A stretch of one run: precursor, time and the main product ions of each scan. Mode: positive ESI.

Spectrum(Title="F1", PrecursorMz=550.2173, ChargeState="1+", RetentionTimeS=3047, masses=[384.7220, 426.8450, 468.9070, 510.9481, 240.0630, 221.0350, 241.0130, 383.7960, 296.1060, 222.0320, 222.9620, 372.1270, 241.9810, 239.0430, 225.0180, 299.0691, 226.9840, 226.0310, 370.1260, 355.8650, 301.3050, 355.3351], heights=[100, 69, 37, 16, 6, 6, 5, 5, 5, 4, 4, 4, 3, 3, 3, 3, 3, 3, 2, 2, 2, 2])

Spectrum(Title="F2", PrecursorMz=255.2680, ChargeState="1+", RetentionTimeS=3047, masses=[56.9460, 71.0460, 83.0470, 69.0880, 97.1300, 99.0290, 54.9120, 111.0021, 85.0210, 121.0091, 66.9820, 123.1240, 142.0170, 80.9881, 213.1130, 114.1100, 195.0570, 135.1080, 199.1781, 167.0271, 109.1030, 133.1170], heights=[100, 54, 53, 47, 46, 34, 33, 33, 32, 31, 28, 28, 28, 24, 21, 21, 19, 18, 18, 17, 15, 14])

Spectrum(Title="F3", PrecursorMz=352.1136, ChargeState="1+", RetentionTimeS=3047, masses=[99.1070, 101.0650, 102.0701, 108.9810, 292.1050, 306.2400, 310.1030, 222.0301, 282.0490, 88.1110, 335.1850, 173.0700, 299.1790, 133.0730, 115.1191, 137.0870, 229.2031, 164.9970, 148.8951, 192.9090, 275.0890, 293.2281], heights=[100, 14, 13, 6, 6, 6, 5, 5, 5, 5, 5, 5, 5, 5, 4, 4, 4, 4, 4, 3, 3, 3])

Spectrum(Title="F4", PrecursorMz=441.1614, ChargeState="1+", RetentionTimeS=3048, masses=[99.0281, 352.1500, 102.1100, 356.8330, 370.8410, 181.0160, 399.0690, 357.2030, 203.0950, 71.0801, 381.1920, 88.0720, 405.4850, 395.1820, 158.9170, 340.0280, 94.9511, 109.0790, 121.0160, 341.1681, 291.2841, 423.2580], heights=[100, 38, 14, 14, 13, 7, 7, 7, 5, 5, 5, 4, 4, 4, 3, 3, 3, 3, 3, 3, 3, 2])

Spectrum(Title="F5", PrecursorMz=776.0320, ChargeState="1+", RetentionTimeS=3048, masses=[512.9240, 470.8970, 428.7160, 581.0210, 544.8010, 718.0170, 607.8751, 554.9760, 88.0260, 485.7821, 593.8480, 386.8620, 427.7610, 497.9410, 548.9880, 516.4930, 401.6701, 566.8750, 612.7271, 523.8871, 469.8210, 484.9501], heights=[100, 95, 70, 67, 64, 60, 48, 47, 42, 36, 33, 32, 28, 28, 27, 26, 24, 24, 23, 23, 19, 18])

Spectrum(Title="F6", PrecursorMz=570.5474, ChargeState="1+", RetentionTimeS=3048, masses=[570.5430, 95.1111, 272.2960, 225.2340, 109.1150, 81.0700, 71.0190, 69.0820, 83.1120, 97.0050, 85.0870, 135.0370, 123.0330, 89.0720, 151.0620, 254.1270, 102.0651, 133.0001, 99.0211, 100.0691, 144.0470, 121.1020], heights=[100, 13, 12, 10, 9, 8, 8, 6, 6, 6, 5, 5, 4, 4, 3, 3, 3, 3, 3, 3, 3, 2])

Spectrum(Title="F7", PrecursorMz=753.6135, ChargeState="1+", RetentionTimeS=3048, masses=[184.0800, 185.0961, 186.0970, 570.5651, 551.0670, 696.5301, 737.6080, 381.4590, 382.9561, 370.1930, 394.2321, 597.7350, 87.9951, 355.2010, 630.7051, 100.0300, 621.7930, 583.2421, 103.0300, 509.3240, 635.1000, 711.0700], heights=[100, 34, 18, 8, 3, 2, 2, 2, 2, 2, 2, 2, 2, 1, 1, 1, 1, 1, 1, 1, 1, 1])

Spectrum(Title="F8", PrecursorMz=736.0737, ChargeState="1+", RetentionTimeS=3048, masses=[102.0951, 88.1130, 551.9890, 74.1000, 524.8851, 384.0690, 425.8220, 467.6530, 620.7750, 657.8510, 618.7090, 379.3930, 497.9041, 619.0590, 470.9590, 426.2020, 103.0931, 538.8051, 397.8381, 399.0161, 515.7880, 429.8110], heights=[100, 25, 15, 15, 10, 6, 6, 6, 6, 5, 5, 4, 4, 4, 4, 4, 3, 3, 3, 3, 3, 3])

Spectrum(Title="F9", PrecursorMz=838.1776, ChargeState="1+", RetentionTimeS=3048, masses=[183.9290, 553.1180, 526.0071, 511.0040, 783.5240, 468.8070, 682.4301, 441.6620, 559.9741, 584.8600, 585.1910, 561.4050, 551.8940, 185.1460, 553.5400, 620.0780, 225.1010, 552.7770, 716.2191, 313.1730, 463.7460, 792.3940], heights=[100, 81, 64, 46, 44, 35, 34, 34, 32, 30, 26, 23, 23, 23, 23, 21, 20, 20, 20, 19, 19, 19])

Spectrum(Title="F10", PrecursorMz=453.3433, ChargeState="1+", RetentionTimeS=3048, masses=[435.3581, 102.1381, 336.3200, 209.1220, 276.8250, 209.9711, 326.3000, 226.0391, 357.9850, 257.1320, 100.1400, 154.9810, 407.1651, 306.8920, 239.1271, 85.0311, 284.7330, 343.8300, 430.9360, 395.0851, 253.1810, 195.1541], heights=[100, 69, 25, 23, 14, 13, 13, 11, 9, 9, 9, 9, 9, 8, 8, 8, 7, 7, 7, 6, 5, 5])

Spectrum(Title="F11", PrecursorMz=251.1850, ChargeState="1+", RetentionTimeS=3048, masses=[235.0660, 149.9961, 59.9350, 56.9881, 234.0440, 101.0760, 195.9360, 98.9070, 209.1140, 207.0780, 192.0510, 95.0870, 134.1360, 191.2270, 83.0140, 179.0721, 223.9301, 163.8001, 153.8351, 120.0050, 187.9270, 177.9251], heights=[100, 42, 42, 39, 39, 32, 24, 24, 19, 15, 15, 13, 12, 12, 11, 11, 11, 10, 10, 10, 9, 9])

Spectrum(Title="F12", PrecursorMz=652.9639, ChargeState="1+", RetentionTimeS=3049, masses=[553.9631, 511.9540, 526.8521, 469.9070, 484.9880, 585.9730, 428.0020, 586.4150, 400.8550, 384.8210, 581.1921, 486.0090, 443.0520, 386.1530, 558.7610, 554.5411, 400.0070, 357.7470, 543.9920, 510.8510, 397.7341, 426.7680], heights=[100, 64, 39, 28, 19, 16, 13, 12, 11, 11, 10, 10, 9, 8, 6, 5, 5, 5, 5, 5, 5, 5])

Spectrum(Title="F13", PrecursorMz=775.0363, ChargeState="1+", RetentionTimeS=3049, masses=[315.2381, 509.9150, 714.9810, 577.8890, 513.8500, 541.9010, 467.7010, 425.9290, 482.8051, 605.1620, 383.8510, 356.0591, 441.0610, 540.8011, 184.1880, 468.1541, 525.9340, 494.9600, 398.6790, 425.1130, 399.8491, 590.8800], heights=[100, 94, 66, 48, 42, 38, 35, 34, 30, 28, 22, 21, 19, 17, 16, 15, 15, 14, 13, 13, 13, 13])

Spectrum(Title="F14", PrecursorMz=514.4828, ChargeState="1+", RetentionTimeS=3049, masses=[88.1190, 89.0990, 102.1110, 421.1360, 427.7100, 357.7570, 356.8920, 432.1100, 245.0991, 445.7601, 376.3130, 372.3931, 121.0520, 422.2760, 431.6610, 459.2820, 277.9590, 496.9480], heights=[100, 16, 8, 3, 3, 2, 2, 2, 2, 1, 1, 1, 1, 1, 1, 1, 1, 1])

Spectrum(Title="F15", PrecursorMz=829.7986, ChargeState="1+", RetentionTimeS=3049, masses=[570.5250, 523.5560, 184.0410, 95.0261, 570.9400, 83.0060, 85.0220, 571.2420, 109.0441, 71.0950, 85.9200, 547.2350, 150.9851, 121.1400, 523.9590, 97.0770, 575.5370, 705.3500, 272.2301, 646.6240, 453.2140, 524.5630], heights=[100, 37, 26, 7, 5, 5, 4, 4, 4, 4, 3, 3, 3, 3, 3, 3, 3, 3, 3, 3, 2, 2])

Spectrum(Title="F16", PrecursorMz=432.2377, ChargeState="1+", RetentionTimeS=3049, masses=[119.0560, 135.0980, 98.8650, 102.0330, 362.1301, 360.0481, 361.8070, 88.8960, 373.2700, 128.9350, 73.9750, 141.8980, 414.2230, 322.0740, 177.0731, 396.2770, 281.1390, 88.0931, 346.1421, 267.9010, 325.4000, 107.0230], heights=[100, 34, 12, 8, 8, 6, 6, 6, 6, 6, 5, 5, 5, 5, 5, 5, 5, 4, 4, 4, 4, 4])

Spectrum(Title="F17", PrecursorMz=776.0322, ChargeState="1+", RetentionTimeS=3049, masses=[513.8080, 88.0520, 102.0930, 718.9620, 550.0550, 430.1380, 581.9301, 428.8620, 516.8771, 471.7920, 485.8290, 609.5870, 544.9301, 608.9100, 594.8270, 507.9500, 103.0010, 399.1140, 530.0301, 555.8110, 523.0901, 444.8540], heights=[100, 91, 72, 70, 53, 46, 42, 40, 38, 37, 35, 33, 29, 28, 28, 25, 25, 24, 23, 23, 22, 22])

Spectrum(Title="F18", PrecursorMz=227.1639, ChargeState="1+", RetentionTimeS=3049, masses=[83.0630, 73.0390, 95.0321, 100.0890, 69.0390, 121.1230, 56.9921, 80.9590, 71.0760, 209.0430, 107.0750, 102.1330, 93.0370, 135.0811, 119.9191, 109.0960, 156.9690, 66.9860, 181.1630, 99.0650, 140.0940, 170.9731], heights=[100, 46, 3, 3, 3, 3, 3, 3, 3, 2, 2, 2, 2, 2, 2, 2, 2, 2, 2, 1, 1, 1])

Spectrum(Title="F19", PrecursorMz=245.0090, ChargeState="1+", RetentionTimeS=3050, masses=[99.0031, 54.9470, 83.0830, 84.1150, 163.0130, 119.0050, 160.9950, 189.0570, 55.9900, 135.1710, 147.0540, 114.0160, 109.0380, 57.0171, 73.0200, 217.0110, 104.8990, 132.8850, 227.2621, 203.1341, 178.9411, 175.0180], heights=[100, 89, 79, 65, 55, 53, 44, 35, 24, 21, 20, 20, 19, 17, 17, 16, 15, 15, 14, 14, 14, 14])

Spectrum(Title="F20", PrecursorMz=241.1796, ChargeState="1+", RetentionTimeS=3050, masses=[56.9960, 68.9920, 102.1400, 83.1120, 55.0170, 223.1610, 97.0950, 105.0691, 95.0370, 121.0190, 84.9680, 93.0000, 185.1421, 90.9350, 71.0960, 181.0621, 111.0870, 138.9111, 122.9680, 199.0981, 109.1130, 137.0990], heights=[100, 74, 67, 64, 55, 50, 43, 42, 39, 38, 37, 36, 33, 25, 24, 23, 23, 21, 21, 18, 17, 16])

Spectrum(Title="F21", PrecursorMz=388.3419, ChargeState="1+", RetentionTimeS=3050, masses=[129.0121, 111.1131, 146.9840, 101.0691, 71.0210, 355.0330, 91.0700, 56.9491, 284.9260, 227.0750, 225.8401, 239.1091, 227.8541, 148.9791, 360.6511, 240.8860, 241.2510, 302.1050, 222.9860, 92.0800, 72.9380, 268.9190], heights=[100, 68, 42, 21, 19, 16, 14, 11, 10, 10, 7, 7, 7, 6, 5, 5, 4, 4, 4, 3, 3, 3])

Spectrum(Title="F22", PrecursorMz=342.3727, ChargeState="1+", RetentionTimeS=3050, masses=[56.9690, 99.0421, 73.9540, 102.0030, 87.9550, 73.0760, 95.0560, 80.8940, 55.0470, 109.0901, 324.2700, 326.1460, 325.7020, 99.9750, 282.1981, 111.1021, 69.0930, 92.0291, 176.0550, 313.7130, 112.8590, 66.9500], heights=[100, 98, 23, 23, 22, 21, 18, 17, 16, 15, 15, 15, 14, 14, 14, 13, 12, 12, 12, 11, 11, 11])

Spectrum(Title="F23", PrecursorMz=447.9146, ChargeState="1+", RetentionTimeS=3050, masses=[98.9790, 361.8661, 321.0050, 210.7740, 360.9540, 208.8950, 90.9780, 72.9300, 359.7960, 148.9301, 319.0170, 223.1070, 201.9581, 227.0350, 285.0171, 92.0721, 225.0310, 85.1031, 100.0191, 357.8970, 217.7900, 149.8811], heights=[100, 65, 59, 49, 28, 28, 25, 24, 20, 19, 18, 15, 15, 14, 13, 12, 11, 10, 10, 10, 8, 8])

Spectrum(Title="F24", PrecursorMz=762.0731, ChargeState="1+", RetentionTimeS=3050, masses=[102.0610, 183.9250, 357.0310, 87.9501, 299.9201, 391.8060, 401.7130, 363.3470, 743.5950, 384.1050, 84.0621, 185.0901, 510.7950, 358.8201, 425.7020, 665.8801, 360.8860, 534.1551, 496.7680, 186.1011, 712.3400, 618.8160], heights=[100, 27, 19, 16, 9, 9, 9, 7, 7, 7, 7, 7, 7, 7, 6, 6, 6, 6, 5, 5, 5, 5])

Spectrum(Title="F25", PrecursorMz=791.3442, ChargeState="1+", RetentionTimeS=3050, masses=[184.1190, 315.2891, 314.2701, 775.2930, 549.0970, 314.9001, 580.8550, 651.9220, 519.5980, 391.9110, 123.1150, 493.3121, 200.0841, 714.2700, 703.5210, 585.4540, 609.3420, 121.0630, 700.2840, 199.2301, 200.9811, 524.9210], heights=[100, 50, 20, 17, 14, 11, 7, 6, 5, 5, 5, 5, 4, 4, 4, 4, 4, 4, 4, 4, 3, 3])

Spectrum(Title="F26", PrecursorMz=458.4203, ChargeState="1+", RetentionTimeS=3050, masses=[88.0940, 127.1640, 102.0990, 181.0220, 203.1150, 74.0830, 153.0410, 356.6700, 314.9680, 357.7891, 355.1890, 246.2261, 199.1521, 358.9601, 201.9150, 423.3511, 138.8931, 257.2130, 363.1920, 335.1871, 110.0191, 405.2190], heights=[100, 56, 41, 19, 18, 12, 11, 11, 10, 10, 9, 9, 8, 8, 8, 8, 7, 6, 6, 6, 6, 5])

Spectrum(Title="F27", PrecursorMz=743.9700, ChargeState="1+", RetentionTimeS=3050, masses=[620.8721, 511.7630, 496.8860, 538.7750, 412.7670, 539.1370, 454.8311, 525.8810, 469.9450, 400.7201, 427.9471, 384.7670, 579.0041, 468.8020, 356.8230, 484.8720, 510.8690, 399.7220, 400.0490, 512.2550, 483.9510, 426.9471], heights=[100, 63, 58, 51, 44, 39, 35, 22, 17, 14, 12, 11, 11, 10, 9, 9, 8, 6, 5, 5, 5, 5])

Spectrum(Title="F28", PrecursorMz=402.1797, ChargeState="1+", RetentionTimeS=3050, masses=[225.9940, 225.0341, 296.0990, 99.0831, 240.0811, 239.0661, 221.0921, 222.0630, 300.0790, 149.0081, 171.1550, 99.9380, 295.0660, 167.0030, 228.0010, 185.0460, 168.0310, 129.0610, 299.0140, 150.0170, 313.8430, 72.9630], heights=[100, 94, 86, 84, 53, 49, 44, 39, 29, 28, 23, 22, 22, 21, 20, 19, 17, 16, 15, 14, 13, 12])

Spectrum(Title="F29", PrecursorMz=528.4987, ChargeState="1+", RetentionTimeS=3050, masses=[103.0001, 184.0291, 104.0910, 88.0940, 511.2811, 85.0350, 60.0010, 511.5920, 86.0890, 445.7861, 411.2190, 403.7360, 284.7561, 427.9821, 355.7081, 216.0960, 100.9261, 132.8940, 244.9270, 344.9450, 71.0161, 413.7041], heights=[100, 87, 55, 18, 12, 8, 7, 6, 6, 6, 5, 4, 4, 3, 3, 3, 3, 3, 3, 3, 3, 3])

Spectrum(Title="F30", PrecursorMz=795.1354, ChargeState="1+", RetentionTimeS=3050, masses=[551.9780, 583.9120, 184.0290, 510.0861, 525.0520, 185.1260, 538.4680, 409.0230, 426.0160, 383.6640, 552.9401, 620.8310, 556.7421, 683.3420, 467.3451, 400.0700, 440.9680, 428.6660, 454.7510, 123.0141, 439.8970, 384.7771], heights=[100, 47, 28, 16, 16, 15, 14, 14, 13, 11, 11, 11, 10, 10, 9, 9, 9, 8, 7, 7, 7, 7])

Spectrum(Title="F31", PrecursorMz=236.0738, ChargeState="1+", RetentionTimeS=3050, masses=[219.0250, 57.0250, 180.0510, 141.0710, 102.0670, 95.0490, 179.1260, 58.0191, 133.1650, 218.1370, 104.9890, 190.1420, 104.0890, 109.0130, 175.9060, 58.9240, 100.9370, 76.9770, 55.9001, 208.0120, 122.9101, 178.1591], heights=[100, 64, 59, 40, 30, 28, 18, 17, 10, 10, 9, 9, 9, 8, 7, 6, 6, 5, 5, 5, 4, 4])

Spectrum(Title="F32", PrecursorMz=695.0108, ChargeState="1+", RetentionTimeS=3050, masses=[239.0780, 298.9641, 225.0900, 221.0710, 295.1190, 555.9240, 148.9711, 369.0730, 313.1080, 513.9120, 167.0310, 227.0891, 355.1010, 73.0170, 281.0340, 528.8210, 588.1390, 471.7810, 387.7940, 587.6500, 554.8430, 386.7770], heights=[100, 78, 76, 60, 50, 47, 46, 42, 20, 17, 15, 15, 14, 12, 11, 11, 11, 9, 9, 7, 7, 7])

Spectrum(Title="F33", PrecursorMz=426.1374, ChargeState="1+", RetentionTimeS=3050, masses=[228.9700, 271.0290, 356.0620, 100.9840, 383.9660, 349.0150, 369.7271, 397.9370, 85.0300, 354.7150, 409.2921, 356.8550, 58.9060, 370.1540, 82.9081, 401.7220, 246.1580, 313.9191, 142.8480, 384.4650, 399.9740, 95.0231], heights=[100, 90, 86, 51, 48, 12, 12, 12, 11, 10, 10, 10, 10, 9, 9, 8, 8, 7, 7, 7, 7, 7])

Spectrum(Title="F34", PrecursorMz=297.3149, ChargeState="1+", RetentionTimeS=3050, masses=[227.0331, 225.0031, 73.0120, 91.0421, 56.9581, 81.0410, 226.1281, 228.9630, 69.0230, 85.0590, 95.0150, 83.0701, 283.1620, 97.1330, 133.1530, 111.1100, 93.1151, 121.1580, 281.0311, 74.9610, 278.9641, 282.7450], heights=[100, 29, 26, 26, 26, 17, 17, 17, 13, 13, 13, 12, 11, 11, 10, 9, 9, 8, 7, 7, 7, 5])

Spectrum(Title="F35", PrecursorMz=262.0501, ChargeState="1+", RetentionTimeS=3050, masses=[178.0570, 99.0150, 262.0470, 159.8771, 70.9380, 158.8561, 174.0210, 216.1171, 130.9230, 176.0531, 121.0870, 219.8891, 114.9431, 108.9801, 57.0280, 167.1370, 244.2060, 163.1831, 141.1350, 213.9600, 156.0141, 172.0030], heights=[100, 95, 67, 50, 24, 23, 20, 18, 18, 16, 14, 14, 14, 12, 12, 11, 11, 10, 10, 10, 8, 8])

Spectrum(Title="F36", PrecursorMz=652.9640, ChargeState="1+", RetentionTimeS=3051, masses=[555.9481, 514.0010, 387.8080, 528.9990, 531.9951, 472.0780, 486.1521, 402.9630, 487.0400, 595.8660, 528.5900, 386.8291, 387.4660, 414.3281, 485.1900, 444.7840, 504.8160, 587.8641, 637.0400, 513.0961, 534.8901, 286.2261], heights=[100, 76, 25, 19, 17, 17, 16, 16, 14, 13, 13, 13, 12, 12, 11, 11, 10, 10, 10, 10, 10, 9])

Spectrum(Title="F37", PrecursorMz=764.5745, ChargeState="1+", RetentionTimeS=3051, masses=[184.0170, 102.1011, 625.4901, 86.0100, 264.1530, 679.5010, 199.0111, 88.1130, 661.5030, 372.3140, 104.0430, 707.5930, 186.0791, 583.3041, 725.0260, 247.0050, 661.8921, 118.0800, 723.7100, 567.7910, 507.5020, 354.8870], heights=[100, 23, 19, 6, 5, 5, 5, 3, 3, 3, 3, 2, 2, 2, 2, 2, 2, 2, 2, 2, 2, 2])

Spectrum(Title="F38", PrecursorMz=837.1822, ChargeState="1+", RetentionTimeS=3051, masses=[102.1350, 184.0590, 551.9030, 454.7660, 185.0100, 428.9540, 611.1790, 584.1040, 556.9420, 356.1840, 123.1031, 573.1170, 583.1020, 425.9160, 128.9561, 809.8181, 450.7100, 540.9131, 212.1240, 569.1320, 354.9150, 551.0140], heights=[100, 55, 27, 24, 22, 15, 14, 14, 14, 13, 12, 12, 12, 12, 11, 11, 11, 10, 10, 10, 10, 9])

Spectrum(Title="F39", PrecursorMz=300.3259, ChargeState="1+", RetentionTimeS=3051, masses=[56.9790, 282.0821, 239.9830, 85.1151, 114.0311, 284.0571, 71.0731, 111.0270, 268.0350, 85.9381, 272.3201, 257.9820, 123.0350, 74.0050, 101.9130, 69.9660, 283.0201, 94.9280, 69.0210, 173.0580, 45.9061, 150.0961], heights=[100, 55, 36, 29, 28, 26, 26, 23, 19, 19, 19, 17, 15, 15, 15, 15, 13, 12, 11, 11, 10, 9])

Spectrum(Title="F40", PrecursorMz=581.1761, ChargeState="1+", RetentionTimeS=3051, masses=[465.8321, 423.8990, 507.7121, 196.9470, 411.1020, 353.7920, 198.0630, 412.2600, 549.8590, 88.0670, 381.9920, 423.4300, 508.3250, 396.9110, 386.8510, 337.1241, 466.3410, 522.8900, 354.2910, 438.6920, 195.0911, 411.8681], heights=[100, 95, 54, 53, 43, 40, 38, 37, 35, 31, 28, 26, 22, 18, 17, 15, 14, 14, 13, 13, 13, 12])

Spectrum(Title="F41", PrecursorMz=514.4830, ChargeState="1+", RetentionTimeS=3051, masses=[102.1411, 88.1210, 89.0420, 355.2470, 119.0030, 386.8081, 327.1920, 401.1891, 456.0120, 432.7281, 400.6910, 498.3721, 386.2261, 176.8791, 127.0571, 359.1320, 474.7960, 85.9541, 416.0640, 207.0301, 452.4931, 96.9130], heights=[100, 70, 16, 11, 7, 6, 5, 4, 4, 4, 4, 4, 3, 3, 3, 3, 3, 3, 2, 2, 2, 2])

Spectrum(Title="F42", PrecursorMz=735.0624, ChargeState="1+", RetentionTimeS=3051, masses=[102.1081, 551.0110, 466.9980, 382.7570, 523.9460, 508.8470, 357.9940, 424.7141, 481.2390, 425.2631, 439.8651, 656.7880, 735.0530, 524.3720, 486.1301, 496.7771, 423.7361, 497.0930, 582.6951, 555.7581, 256.8231, 508.3330], heights=[100, 28, 21, 14, 12, 11, 9, 8, 7, 6, 6, 6, 5, 5, 5, 4, 4, 4, 4, 4, 4, 4])

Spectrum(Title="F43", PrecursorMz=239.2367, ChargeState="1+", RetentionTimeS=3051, masses=[221.0200, 102.1060, 91.0700, 73.0301, 56.9631, 104.9801, 89.0590, 149.0710, 123.0840, 137.0611, 109.1040, 58.9370, 71.0430, 210.9830, 133.1420, 119.1120, 145.8700, 85.0791, 163.1720, 165.0211, 193.0980, 175.0991], heights=[100, 69, 68, 56, 29, 28, 25, 11, 11, 10, 10, 10, 10, 9, 9, 8, 8, 8, 8, 7, 6, 6])

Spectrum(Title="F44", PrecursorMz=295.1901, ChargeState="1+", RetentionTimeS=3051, masses=[225.0320, 91.0120, 72.9911, 227.0640, 56.9691, 221.0090, 209.0341, 123.0541, 109.0450, 221.9550, 231.0250, 75.0260, 133.1370, 225.8270, 58.9510, 137.0510, 277.0970], heights=[100, 22, 22, 17, 7, 2, 1, 1, 1, 1, 1, 1, 1, 1, 1, 1, 1])

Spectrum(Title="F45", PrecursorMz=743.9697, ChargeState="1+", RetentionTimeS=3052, masses=[540.8730, 622.8530, 286.3260, 513.8570, 498.8611, 87.9860, 414.7920, 580.9000, 539.9190, 184.0940, 413.8711, 703.9900, 415.1540, 471.8361, 456.8460, 528.0020, 497.9160, 541.4590, 512.9800, 456.5360, 563.7920, 529.7991], heights=[100, 86, 63, 61, 50, 41, 37, 32, 27, 26, 23, 23, 22, 22, 21, 20, 20, 19, 18, 16, 15, 14])

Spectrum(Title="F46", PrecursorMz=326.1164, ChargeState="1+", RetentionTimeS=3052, masses=[241.9801, 121.0040, 71.0211, 56.9760, 183.1380, 116.9650, 88.9370, 284.0500, 88.0040, 253.1881, 265.9661, 109.0961, 85.0650, 84.1090, 207.1000, 175.0700, 209.0230, 121.8660, 92.9631, 233.1910, 235.0500, 163.8970], heights=[100, 13, 11, 11, 10, 7, 7, 6, 5, 4, 4, 3, 3, 3, 3, 3, 2, 2, 2, 2, 2, 2])

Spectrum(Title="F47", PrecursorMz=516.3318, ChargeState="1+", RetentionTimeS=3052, masses=[355.3430, 89.0380, 119.1350, 327.3170, 281.0790, 126.8740, 59.9550, 460.2720, 465.2940, 73.9400, 123.1400, 353.2370, 470.5561, 499.3190, 422.2260, 203.1460, 196.8961, 272.9460, 438.4630, 410.1380, 311.8410, 431.9300], heights=[100, 65, 42, 19, 14, 13, 13, 12, 12, 9, 9, 9, 8, 8, 8, 8, 7, 7, 7, 7, 7, 7])

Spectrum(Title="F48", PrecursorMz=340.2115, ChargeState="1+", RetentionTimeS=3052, masses=[56.9620, 210.0641, 249.1920, 267.1790, 227.1570, 213.1911, 123.0310, 165.0860, 111.0431, 97.0830, 59.0340, 161.0050, 277.2050, 83.1171, 220.8720, 182.1631, 137.0010, 69.0480, 221.2350, 95.1120, 322.2670, 109.1060], heights=[100, 79, 77, 54, 52, 51, 48, 43, 42, 41, 34, 31, 29, 29, 28, 28, 25, 24, 24, 23, 22, 21])

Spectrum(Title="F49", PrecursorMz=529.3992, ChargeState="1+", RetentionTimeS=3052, masses=[102.1231, 103.0701, 184.0160, 104.0750, 511.4150, 88.0960, 86.0520, 122.8750], heights=[100, 18, 16, 12, 5, 2, 2, 2])

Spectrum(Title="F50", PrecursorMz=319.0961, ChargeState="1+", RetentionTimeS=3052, masses=[99.0180, 120.9880, 148.9700, 112.9580, 123.1640, 109.1471, 105.0510, 225.0220, 94.9731, 291.1310, 245.1341, 241.0700, 273.2531, 57.0251, 173.0261, 157.9860, 218.9870, 259.1341, 68.9670, 308.6990, 89.0111, 233.0011], heights=[100, 67, 22, 12, 11, 10, 9, 9, 9, 9, 8, 8, 8, 7, 7, 7, 6, 6, 6, 6, 6, 6])

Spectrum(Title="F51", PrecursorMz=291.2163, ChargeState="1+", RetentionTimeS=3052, masses=[121.0571, 197.0530, 56.9551, 123.0221, 101.0471, 160.9780, 85.0810, 217.2611, 95.0330, 82.9780, 109.1130, 105.0790, 97.0661, 189.1090, 88.9890, 255.0371, 110.9650, 147.0630, 148.9430, 272.8590, 177.2240, 213.0241], heights=[100, 59, 44, 16, 12, 10, 8, 8, 7, 6, 6, 5, 5, 4, 4, 4, 4, 4, 4, 4, 4, 3])

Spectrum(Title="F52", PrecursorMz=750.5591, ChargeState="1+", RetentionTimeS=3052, masses=[184.0341, 361.2490, 88.0640, 102.0370, 95.0771, 86.0051, 392.3250, 470.1930, 149.0551, 734.2921, 90.9391, 569.5080, 389.3270, 547.9940, 145.1710, 203.1390, 453.4050, 406.7440, 464.2490, 185.2111, 735.5930, 720.0800], heights=[100, 16, 13, 5, 5, 5, 4, 4, 4, 3, 3, 3, 2, 2, 2, 2, 2, 2, 2, 2, 2, 2])

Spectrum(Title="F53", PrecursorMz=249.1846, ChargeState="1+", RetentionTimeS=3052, masses=[56.9660, 162.0930, 80.9730, 232.0601, 194.0841, 204.1451, 118.0181, 99.0650, 101.0201, 58.9760, 222.1771, 58.0530, 134.0770, 119.0581, 138.0221, 133.1520, 79.0750, 105.0441, 190.0900, 81.9931, 161.0280, 166.1461], heights=[100, 99, 74, 71, 69, 65, 58, 55, 51, 48, 41, 39, 35, 34, 33, 33, 31, 29, 28, 27, 25, 25])

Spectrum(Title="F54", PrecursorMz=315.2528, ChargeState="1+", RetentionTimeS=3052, masses=[139.1331, 203.0871, 91.0620, 120.9820, 54.9400, 226.0880, 81.0740, 149.0630, 57.0080, 71.0990, 92.0390, 185.0201, 151.1160, 97.0411, 225.0190, 69.0500, 111.0080, 93.0200, 95.0490, 150.0020, 82.0471, 226.9940], heights=[100, 65, 58, 53, 53, 49, 48, 44, 39, 36, 29, 28, 24, 24, 19, 19, 18, 16, 14, 14, 13, 13])

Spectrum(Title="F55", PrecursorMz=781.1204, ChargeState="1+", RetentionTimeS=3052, masses=[88.0830, 551.9691, 184.0051, 584.0720, 102.1241, 652.2400, 425.6891, 509.8241, 598.5250, 146.9160, 472.7890, 483.9150, 524.8450, 557.0080, 597.4270, 576.5200, 647.5090, 520.8080, 584.6390, 550.9290, 430.7740, 552.4760], heights=[100, 72, 39, 36, 22, 20, 17, 17, 16, 15, 14, 13, 13, 12, 11, 11, 10, 9, 9, 9, 9, 9])

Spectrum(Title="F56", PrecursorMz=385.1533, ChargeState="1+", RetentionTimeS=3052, masses=[226.9530, 225.0450, 226.0530, 223.0220, 239.1230, 358.7420, 241.0720, 149.0090, 221.1160, 166.9761, 73.0360, 297.0620, 300.9720, 298.2040, 240.1750, 91.0860, 299.0910, 151.0510, 228.9491, 222.1080, 168.9540, 283.0521], heights=[100, 79, 39, 35, 34, 33, 33, 31, 31, 30, 27, 27, 26, 23, 23, 20, 19, 16, 14, 14, 9, 9])

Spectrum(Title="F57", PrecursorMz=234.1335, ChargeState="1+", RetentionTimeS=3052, masses=[173.0720, 217.0690, 154.9810, 111.0310, 82.9320, 129.0781, 100.9140, 56.9611, 199.2110, 147.0120, 178.0230, 71.0080, 88.9820, 206.1830, 69.0091, 205.7870, 58.9890, 84.9590, 132.9470, 216.1431, 150.1920, 109.0800], heights=[100, 80, 74, 55, 20, 17, 15, 12, 11, 11, 6, 6, 6, 6, 6, 5, 5, 4, 3, 3, 3, 3])

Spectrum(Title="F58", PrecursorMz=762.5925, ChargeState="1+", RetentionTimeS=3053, masses=[184.1270, 185.0840, 186.0560, 579.7320, 702.5430, 240.2830, 662.5270, 242.0530], heights=[100, 20, 14, 3, 1, 1, 1, 1])

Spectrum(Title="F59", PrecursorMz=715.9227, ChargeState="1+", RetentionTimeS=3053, masses=[510.8120, 426.7340, 384.7711, 468.9441, 578.9400, 605.9741, 399.8060, 483.8400, 441.8110, 542.9620, 514.9530, 591.9700, 563.9070, 400.7200, 356.9491, 468.4891, 565.0681, 521.8720, 467.8790, 425.7710, 398.7661, 516.0650], heights=[100, 87, 86, 67, 56, 51, 37, 31, 30, 30, 28, 25, 24, 19, 19, 18, 16, 15, 13, 12, 11, 11])

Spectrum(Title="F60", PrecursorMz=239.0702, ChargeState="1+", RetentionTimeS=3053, masses=[221.0760, 91.0240, 89.1111, 72.9710, 105.1200, 57.0190, 97.0490, 123.1310, 162.9971, 155.0821, 71.0460, 81.0340, 95.0711, 148.9640, 69.0200, 58.9450, 83.0890, 85.0301, 66.9170, 133.0910, 193.0390, 121.1450], heights=[100, 65, 64, 49, 40, 35, 25, 16, 16, 15, 13, 12, 12, 12, 11, 11, 11, 11, 9, 9, 9, 9])

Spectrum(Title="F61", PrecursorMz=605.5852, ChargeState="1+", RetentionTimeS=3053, masses=[346.2680, 299.2460, 570.4551, 264.1811, 80.9960, 265.2991, 95.0040, 68.9970, 109.0421, 97.1070, 570.8570, 346.7490, 458.2000, 71.0960, 272.2500, 457.7870, 123.0850, 149.0661, 85.0560, 121.0791, 110.9330, 596.3670], heights=[100, 97, 75, 18, 16, 15, 14, 14, 13, 12, 11, 11, 10, 10, 10, 9, 9, 8, 8, 8, 7, 7])

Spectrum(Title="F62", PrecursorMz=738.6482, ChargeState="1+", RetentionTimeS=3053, masses=[184.1000, 102.1030, 185.0340, 616.8500, 534.8370, 575.2211, 721.4730, 513.8650, 401.8660, 624.6940, 430.0970, 402.8080, 547.8530, 370.7460, 678.2380, 423.6920, 256.8841, 408.9250, 709.1960, 202.1920, 453.2250, 475.3900], heights=[100, 18, 17, 5, 5, 4, 3, 3, 3, 3, 2, 2, 2, 2, 2, 2, 2, 2, 2, 2, 2, 2])

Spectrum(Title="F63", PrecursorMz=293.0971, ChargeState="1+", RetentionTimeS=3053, masses=[101.0080, 122.9470, 149.0550, 58.9171, 196.9860, 191.1630, 109.0770, 83.0461, 176.9630, 56.9090, 97.1180, 265.0870, 95.0391, 237.1270, 70.9261, 189.0160, 247.1790, 167.0690, 69.0481, 233.0990, 209.1681, 134.9860], heights=[100, 69, 18, 9, 7, 6, 6, 5, 5, 5, 4, 4, 4, 4, 4, 4, 4, 4, 3, 3, 3, 3])

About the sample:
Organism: Homo sapiens
Acquired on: Orbitrap Eclipse
Run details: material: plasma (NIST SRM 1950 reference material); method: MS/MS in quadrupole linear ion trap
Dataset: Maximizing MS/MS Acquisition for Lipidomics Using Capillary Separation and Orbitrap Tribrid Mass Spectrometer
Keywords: lipidomics, nanoLC, tribrid instrument
